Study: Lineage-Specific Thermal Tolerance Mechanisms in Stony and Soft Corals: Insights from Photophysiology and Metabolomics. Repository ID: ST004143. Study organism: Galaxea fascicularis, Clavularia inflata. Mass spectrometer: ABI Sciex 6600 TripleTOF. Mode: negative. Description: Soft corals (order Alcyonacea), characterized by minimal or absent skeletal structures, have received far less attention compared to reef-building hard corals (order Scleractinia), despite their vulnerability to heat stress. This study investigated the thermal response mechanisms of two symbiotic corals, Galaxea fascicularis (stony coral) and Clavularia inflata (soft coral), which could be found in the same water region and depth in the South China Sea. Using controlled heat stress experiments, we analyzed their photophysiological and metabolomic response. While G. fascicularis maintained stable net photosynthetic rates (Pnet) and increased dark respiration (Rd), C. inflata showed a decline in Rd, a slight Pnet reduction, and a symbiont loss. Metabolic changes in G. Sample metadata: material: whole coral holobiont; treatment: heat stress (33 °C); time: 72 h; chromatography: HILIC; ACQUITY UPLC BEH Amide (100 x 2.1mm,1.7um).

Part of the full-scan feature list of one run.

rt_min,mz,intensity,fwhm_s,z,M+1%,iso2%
0.42,90.010,2.8e7,5,-,-,-
0.42,457.336,2.1e7,3,1,34,-
0.42,120.009,1.6e7,4,-,-,-
0.42,96.960,1.4e7,4,-,-,-
0.42,569.319,1.4e7,3,1,31,-
0.42,137.024,1.1e7,4,-,-,-
0.43,126.905,9.6e8,4,-,-,-
0.43,339.200,3.0e8,3,1,21,4
0.43,380.714,1.4e8,3,-,-,-
0.43,353.216,1.1e7,3,-,-,-
0.44,325.184,4.6e8,3,1,19,5
0.44,311.169,4.3e8,3,1,20,4
0.44,624.395,1.9e7,3,-,-,-
0.44,417.211,1.6e7,3,-,-,-
0.44,605.446,1.5e7,2,1,23,-
0.44,247.072,1.4e7,4,-,-,-
0.44,236.109,1.3e7,3,-,-,-
0.44,617.446,1.1e7,3,-,-,-
0.45,297.153,1.4e8,3,1,18,3
0.45,507.317,2.2e7,5,1,31,-
0.45,493.300,2.0e7,3,1,34,-
0.45,481.300,1.6e7,5,1,35,-
0.45,163.040,1.2e7,3,-,-,-
0.46,208.078,3.1e7,3,2,19,-
0.46,162.020,1.3e7,5,-,-,-
0.46,206.046,1.2e7,3,-,-,-
0.47,91.030,1.7e7,4,-,-,-
0.47,628.462,1.6e7,2,-,-,-
0.47,189.067,1.5e7,3,-,-,-
0.47,203.002,1.5e7,3,-,-,-
0.48,175.051,8.5e7,3,1,9,-
0.48,163.051,4.8e7,3,1,10,-
0.48,591.430,3.1e7,3,1,40,9
0.48,148.040,3.0e7,3,1,10,-
0.48,196.011,2.8e7,3,-,-,-
0.48,577.415,1.9e7,3,1,35,-
0.48,662.468,1.5e7,2,-,-,-
0.48,660.452,1.2e7,2,-,-,-
0.50,194.062,4.5e7,3,-,-,-
0.50,300.169,3.6e7,3,2,37,-
0.50,574.451,2.4e7,3,-,-,-
0.50,287.114,1.5e7,4,2,33,-
0.50,301.148,1.1e7,3,-,-,-
0.51,80.965,9.1e7,5,-,-,-
0.51,406.162,3.5e7,3,-,-,-
0.51,580.223,2.9e7,4,1,36,8
0.51,206.013,1.8e7,3,-,-,-
0.51,82.954,1.4e7,5,-,-,-
0.51,230.094,1.1e7,3,-,-,-
0.52,596.436,2.2e8,3,1,40,9
0.52,149.036,9.9e7,3,1,9,-
0.52,568.405,4.0e7,2,-,-,-
0.52,274.003,2.7e7,5,-,-,-
0.52,935.554,2.6e7,3,1,63,-
0.52,192.030,2.6e7,7,1,9,-
0.52,230.013,2.2e7,5,1,9,-
0.52,614.483,2.1e7,3,1,39,-
0.52,122.025,1.7e7,3,-,-,-
0.52,566.207,1.4e7,3,1,36,-
0.52,286.153,1.3e7,3,-,-,-
0.53,528.261,8.6e8,3,1,33,6
0.53,470.255,4.4e8,3,1,32,-
0.53,514.245,3.1e8,2,1,31,-
0.53,412.249,2.8e8,3,-,-,-
0.53,456.239,1.5e8,2,1,28,-
0.53,85.004,1.2e8,9,1,3,-
0.53,398.234,1.1e8,3,-,-,-
0.53,600.467,3.5e7,3,1,45,-
0.53,570.420,3.5e7,3,-,-,-
0.53,116.929,3.3e7,7,-,-,-
0.53,520.089,3.0e7,2,-,-,-
0.53,334.202,2.7e7,3,-,-,-
0.53,276.161,2.6e7,2,-,-,-
0.53,219.176,2.5e7,2,-,-,-
0.53,233.155,2.3e7,2,-,-,-
0.53,124.991,2.3e7,3,-,-,-
0.53,83.025,2.2e7,16,-,-,-
0.53,1018.554,2.2e7,3,1,68,39
0.53,286.181,2.1e7,3,-,-,-
0.53,572.436,2.1e7,3,1,36,-
0.53,205.160,2.1e7,3,-,-,-
0.53,255.233,1.9e7,4,-,-,-
0.53,518.092,1.7e7,2,-,-,-
0.53,522.087,1.6e7,2,-,-,-
0.53,519.080,1.4e7,2,-,-,-
0.53,446.376,1.4e7,2,-,-,-
0.53,146.966,1.2e7,3,-,-,-
0.53,796.600,1.1e7,3,-,-,-
0.54,266.140,2.1e8,3,1,15,-
0.54,428.244,1.0e8,2,1,30,-
0.54,226.072,6.5e7,3,-,-,-
0.54,337.104,6.0e7,2,-,-,-
0.54,112.040,5.5e7,3,-,-,-
0.54,318.171,4.0e7,3,-,-,-
0.54,951.549,2.8e7,3,-,-,-
0.54,602.446,2.7e7,3,1,36,-
0.54,252.124,2.4e7,2,-,-,-
0.54,426.196,1.7e7,3,1,21,-
0.54,103.015,1.4e7,8,-,-,-
0.54,653.302,1.2e7,3,-,-,-
0.54,609.380,1.1e7,2,1,53,-
0.55,486.250,9.7e8,2,1,30,6
0.55,472.234,4.0e8,3,1,28,-
0.55,376.152,5.9e7,3,-,-,-
0.55,315.197,4.9e7,3,1,20,-
0.55,345.243,3.8e7,2,-,-,-
0.55,331.192,3.6e7,3,1,19,-
0.55,414.229,3.5e7,3,-,-,-
0.55,313.181,3.3e7,5,1,16,-
0.55,377.233,1.7e7,2,-,-,-
0.55,544.256,1.6e7,3,-,-,-
0.55,371.186,1.3e7,3,-,-,-
0.55,98.025,1.3e7,3,-,-,-
0.55,361.202,1.1e7,2,-,-,-
0.55,513.322,1.1e7,3,-,-,-
0.55,100.934,1.1e7,6,-,-,-
0.56,373.202,9.3e7,3,1,24,-
0.56,433.223,4.9e7,3,1,29,-
0.56,223.028,4.8e7,3,-,-,-
0.56,629.349,3.7e7,2,1,54,14
0.56,210.077,2.5e7,3,-,-,-
0.56,449.218,2.1e7,3,-,-,-
0.56,239.060,2.0e7,5,-,-,-
0.57,590.447,3.4e7,3,1,37,-
0.57,534.490,2.9e7,3,-,-,-
0.57,531.241,2.9e7,3,-,-,-
0.57,588.431,2.6e7,3,1,42,-
0.57,604.462,2.6e7,3,1,36,-
0.57,618.478,1.7e7,3,1,48,-
0.58,110.976,7.7e7,3,-,-,-
0.58,455.175,3.4e7,3,1,24,-
0.58,171.012,3.2e7,7,-,-,-
0.58,351.221,2.4e7,3,-,-,-
0.58,180.034,2.3e7,3,-,-,-
0.58,565.246,2.0e7,3,-,-,-
0.58,194.046,1.7e7,3,-,-,-
0.58,645.344,1.6e7,3,1,40,-
0.58,607.425,1.3e7,4,1,33,-
0.58,337.206,1.1e7,3,-,-,-
0.60,621.453,1.9e7,2,-,-,-
0.60,347.186,1.8e7,2,-,-,-
0.60,444.239,1.5e7,2,-,-,-
0.60,209.057,1.2e7,3,-,-,-
0.61,196.911,1.7e8,3,1,3,-
0.61,405.192,1.1e8,3,-,-,-
0.61,126.905,4.8e7,3,-,-,-
0.61,441.169,4.3e7,3,-,-,-
0.61,468.188,4.1e7,3,-,-,-
0.61,311.166,3.1e7,3,-,-,-
0.61,329.176,3.0e7,3,1,24,-
0.61,389.197,2.7e7,5,-,-,-
0.61,345.171,2.2e7,3,-,-,-
0.61,292.125,1.6e7,5,2,36,-
0.61,841.513,1.5e7,3,-,-,-
0.61,285.186,1.4e7,3,-,-,-
0.61,279.117,1.1e7,4,-,-,-
0.61,361.202,1.1e7,3,-,-,-
0.62,431.293,9.7e8,5,1,26,-
0.62,327.160,5.8e7,2,-,-,-
0.62,387.181,5.5e7,2,1,26,-
0.62,283.170,2.7e7,2,-,-,-
0.62,503.187,2.0e7,3,-,-,-
0.62,839.499,1.7e7,5,1,46,-
0.62,295.301,1.5e7,5,-,-,-
0.63,417.277,6.7e8,4,1,26,3
0.63,359.296,1.7e8,2,-,-,-
0.63,937.514,2.6e7,3,-,-,-
0.63,811.470,2.5e7,4,-,-,-
0.63,331.192,2.5e7,3,-,-,-
0.63,865.513,2.1e7,5,-,-,-
0.63,281.285,1.5e7,4,-,-,-
0.64,331.264,6.6e7,8,1,21,-
0.64,809.545,4.1e7,3,-,-,-
0.64,794.518,1.5e7,4,-,-,-
0.64,795.528,1.3e7,2,-,-,-
0.64,413.164,1.2e7,6,-,-,-
0.65,405.277,9.3e9,3,1,23,3
0.65,403.262,6.7e9,4,1,23,-
0.65,377.246,2.2e9,3,1,22,3
0.65,391.262,1.8e9,3,1,23,3
0.65,389.246,5.0e8,4,1,22,-
0.65,419.293,2.5e8,3,1,25,3
0.65,763.467,2.1e8,5,1,40,-
0.65,267.269,1.4e8,4,1,17,-
0.65,433.310,1.3e8,3,1,22,-
0.65,375.230,9.3e7,3,1,24,-
0.65,408.242,3.2e7,3,-,-,-
0.65,401.246,3.1e7,4,1,23,-
0.65,392.248,2.6e7,3,-,-,-
0.65,429.277,2.5e7,4,1,41,-
0.65,509.087,2.4e7,3,-,-,-
0.65,435.203,1.8e7,3,-,-,-
0.65,101.321,1.4e7,2,-,-,-
0.65,418.263,1.3e7,3,-,-,-
0.65,78.959,1.2e7,3,-,-,-
0.65,434.258,1.1e7,3,-,-,-
0.66,227.202,6.2e7,3,1,19,25
0.66,273.186,4.0e7,5,1,19,-
0.66,319.228,3.1e7,5,1,18,-
0.66,225.186,1.5e7,3,-,-,-
0.66,347.259,1.1e7,7,-,-,-
0.67,765.483,1.9e8,4,-,-,-
0.67,335.223,3.0e7,10,1,26,-
0.67,793.514,2.8e7,5,-,-,-
0.67,413.291,2.2e7,4,-,-,-
0.67,365.270,2.2e7,11,1,25,-
0.67,92.025,1.7e7,3,-,-,-
0.67,791.498,1.5e7,5,-,-,-
0.67,757.502,1.2e7,3,1,24,-
0.69,750.553,3.3e7,4,1,48,15
0.69,180.981,1.7e7,6,-,-,-
0.71,736.538,1.8e7,5,1,48,21
0.72,126.970,2.0e7,4,-,-,-
0.72,329.249,1.3e7,8,1,23,-
0.73,303.233,1.1e9,8,1,22,3
0.74,281.249,1.6e8,5,1,20,4
0.74,327.233,1.3e8,5,1,26,-
0.75,301.217,4.5e8,5,1,23,-
0.75,279.233,3.1e8,4,1,21,2
0.75,283.264,1.8e8,4,1,20,3
0.75,85.004,1.2e8,9,-,-,-
0.75,214.072,1.3e7,3,-,-,-
0.76,269.249,1.1e7,3,1,12,-
0.77,275.202,3.4e8,4,1,19,2
0.77,277.217,2.3e8,4,1,20,-
0.77,333.207,2.8e7,11,1,23,-
0.78,255.233,9.7e8,3,1,17,1
0.78,253.217,4.1e8,3,1,18,1
0.78,103.015,1.2e7,7,-,-,-
0.79,251.202,6.3e7,3,1,17,-
0.79,116.929,3.6e7,9,-,-,-
0.79,150.922,3.4e7,9,-,-,-
0.79,241.217,2.8e7,3,1,22,-
0.79,148.924,2.7e7,9,-,-,-
0.79,83.025,2.7e7,12,-,-,-
0.79,299.202,1.3e7,4,1,21,-
0.81,431.293,3.1e8,5,1,25,4
0.81,249.186,6.4e7,3,1,17,-
0.81,90.010,1.7e7,3,-,-,-
0.82,227.202,3.2e8,3,1,16,1
0.82,417.277,2.3e8,5,1,23,3
0.82,225.186,7.8e7,3,1,16,-
0.83,403.262,2.1e9,4,1,22,2
0.83,317.212,8.5e7,3,1,19,2
0.83,267.269,3.1e7,4,1,19,-
0.83,106.981,2.5e7,2,-,-,-
0.83,503.187,1.9e7,4,1,42,-
0.84,78.919,1.7e8,2,-,-,-
0.84,389.246,1.3e8,4,1,22,-
0.84,149.995,5.1e7,26,-,-,-
0.84,116.929,3.2e7,4,-,-,-
0.84,126.970,2.3e7,7,-,-,-
0.85,80.917,4.9e8,2,-,-,-
0.85,273.186,1.1e8,3,1,20,-
0.85,229.196,3.2e7,3,1,19,-
0.85,441.322,2.9e7,3,1,32,-
0.85,175.149,1.1e7,3,-,-,-
0.86,106.981,7.2e7,5,-,-,-
0.86,393.301,2.1e7,4,1,26,-
0.86,375.231,1.9e7,4,1,22,-
0.88,80.913,1.8e7,3,-,-,-
0.88,78.915,1.8e7,3,-,-,-
0.91,80.917,2.8e9,3,-,-,-
0.91,78.919,2.6e9,3,-,-,-
0.91,160.843,4.2e7,6,-,-,-
0.91,162.841,2.1e7,7,-,-,-
0.93,180.842,4.8e7,11,-,-,-
0.93,182.825,2.0e7,7,-,-,-
0.93,158.845,1.7e7,7,-,-,-
0.93,184.823,1.2e7,7,-,-,-
0.93,180.827,1.1e7,8,-,-,-
0.94,178.844,5.2e7,11,-,-,-
0.95,80.917,2.7e9,5,-,-,-
0.95,240.751,1.3e7,8,-,-,-
0.96,78.919,2.5e9,5,-,-,-
0.96,238.754,1.3e7,8,-,-,-
0.97,106.981,3.6e7,4,-,-,-
0.98,624.312,2.7e7,8,1,33,92
0.98,668.338,2.3e7,5,1,33,93
0.99,80.920,1.7e7,5,-,-,-
1.01,319.228,1.4e7,10,1,20,-
1.01,83.025,1.3e7,3,-,-,-
1.01,937.514,1.1e7,9,-,-,-
1.04,122.976,3.8e7,5,-,-,-
1.04,544.386,1.5e7,6,1,41,9
1.04,317.212,1.2e7,9,1,22,-
1.05,85.004,9.4e7,4,-,-,-
1.05,365.269,1.6e7,10,-,-,-
1.06,116.928,3.6e7,3,-,-,-
1.07,335.223,7.3e7,7,1,23,2
1.07,283.264,3.6e7,9,1,20,-
1.07,126.970,2.4e7,7,1,8,-
1.07,866.517,1.3e7,7,-,-,-
1.07,129.056,1.3e7,9,1,8,-
1.08,255.233,4.2e7,9,1,19,-
1.09,349.202,1.3e7,5,1,18,-
1.10,85.004,1.0e8,5,-,-,-
1.10,333.207,2.4e7,9,1,25,-
1.10,865.513,2.3e7,8,-,-,-
1.11,182.997,8.4e7,9,1,6,7
1.12,419.293,1.1e8,7,1,27,4
1.12,78.919,6.7e7,7,-,-,-
1.12,433.309,5.7e7,8,1,23,5
1.12,103.015,1.2e7,11,-,-,-
1.15,405.277,4.2e9,7,1,23,4
1.15,505.203,1.8e7,9,1,32,-
1.15,811.562,1.1e7,7,1,74,17
1.16,377.246,7.8e8,9,1,21,3
1.16,391.262,7.3e8,7,1,22,3
1.16,122.976,5.5e7,7,-,-,-
1.17,791.498,1.4e7,12,-,-,-
1.18,83.025,2.6e7,11,-,-,-
1.19,92.025,2.5e7,12,-,-,-
1.20,106.981,1.1e7,6,-,-,-
1.21,122.976,5.4e7,3,-,-,-
1.21,116.929,3.9e7,4,-,-,-
1.21,91.030,1.1e7,12,-,-,-
1.22,311.223,1.6e7,7,1,22,-
1.23,574.433,3.4e7,11,1,41,8
1.23,309.207,1.8e7,8,1,22,-
1.24,103.015,1.4e7,83,-,-,-
1.26,793.514,2.6e7,13,1,45,-
1.26,560.417,1.6e7,12,1,32,-
1.26,311.186,1.1e7,5,1,19,-
1.27,196.062,3.6e7,8,1,11,-
1.28,149.995,4.7e7,68,1,7,3
1.28,92.025,2.5e7,7,-,-,-
1.28,240.051,1.5e7,9,1,14,-
1.29,763.467,1.6e8,13,1,47,-
1.29,765.483,1.5e8,13,1,44,16
1.29,116.929,4.2e7,22,-,-,-
1.29,391.213,2.3e7,15,1,27,5
1.29,307.192,1.6e7,12,1,22,-
1.30,85.004,1.2e8,22,1,3,-
1.30,122.976,5.5e7,22,-,-,-
1.30,126.970,2.6e7,28,-,-,-
1.31,553.269,1.1e8,7,1,31,7
1.31,90.010,1.1e7,5,-,-,-
1.32,125.036,1.1e8,6,1,6,1
1.36,546.401,7.3e7,13,1,32,7
1.36,737.452,1.3e7,13,-,-,-
1.40,333.207,2.7e7,7,1,22,-
1.41,92.025,2.5e7,4,-,-,-
1.42,195.103,1.8e7,6,1,13,-
1.44,750.552,3.4e7,7,1,49,21
1.44,351.218,2.5e7,9,1,22,-
1.47,393.301,1.2e7,5,1,29,-
1.47,305.176,1.1e7,20,1,20,-
1.48,736.537,1.5e7,7,1,48,20
1.52,111.020,8.7e7,5,1,5,-
1.53,83.025,2.5e7,5,-,-,-
1.54,92.025,2.6e7,7,-,-,-
1.55,90.010,2.6e7,3,-,-,-
1.63,83.025,2.6e7,3,-,-,-
1.64,116.929,3.6e7,5,-,-,-
1.64,126.970,2.1e7,5,-,-,-
1.65,572.417,2.3e7,8,1,37,-
1.66,92.025,2.5e7,3,-,-,-
1.70,558.401,1.1e7,7,1,32,-
1.71,365.270,1.8e7,7,1,27,4
1.72,116.929,3.8e7,32,-,-,-
1.72,83.025,2.6e7,3,-,-,-
1.72,92.025,2.6e7,3,-,-,-
1.72,126.970,2.2e7,38,-,-,-
1.73,544.386,7.9e7,8,1,34,-
1.75,85.004,1.2e8,16,-,-,-
1.77,241.083,1.2e7,7,1,12,-
1.78,196.011,2.0e7,11,-,-,-
1.82,201.150,1.1e7,5,1,14,-
1.83,91.030,1.1e7,37,-,-,-
1.84,92.025,2.8e7,11,-,-,-
1.84,83.025,2.7e7,9,-,-,-
1.88,196.061,1.4e7,7,-,-,-
1.90,253.093,3.4e7,7,1,10,-
1.90,509.276,2.9e7,6,1,30,-
1.90,83.025,2.6e7,3,-,-,-
1.90,552.282,2.3e7,7,1,19,-
1.90,273.186,1.8e7,6,1,23,5
1.90,170.997,1.3e7,15,-,-,-
1.90,569.297,1.3e7,6,1,32,-
1.90,554.297,1.2e7,6,1,26,12
1.91,275.202,4.3e7,7,1,18,2
1.91,511.292,1.6e7,6,1,32,-
1.93,588.448,1.2e7,6,1,38,7
1.94,782.615,5.6e7,6,1,53,14
1.95,305.176,2.2e7,3,1,19,-
1.95,768.599,1.5e7,6,1,46,10
1.96,574.433,1.8e8,7,1,35,8
1.96,83.025,2.6e7,3,-,-,-
1.96,196.066,2.5e7,6,1,8,6
1.97,182.049,2.9e8,8,1,6,5
1.97,96.960,1.6e7,8,-,-,-
1.97,91.030,1.1e7,4,-,-,-
1.98,256.086,2.9e7,8,1,9,5
1.98,239.071,2.4e7,7,1,8,5
1.99,560.417,8.4e7,5,1,33,8
2.00,726.553,3.8e7,6,1,49,13
2.02,546.401,4.5e8,5,1,32,7
2.02,92.025,2.9e7,8,-,-,-
2.02,609.397,2.0e7,6,-,-,-
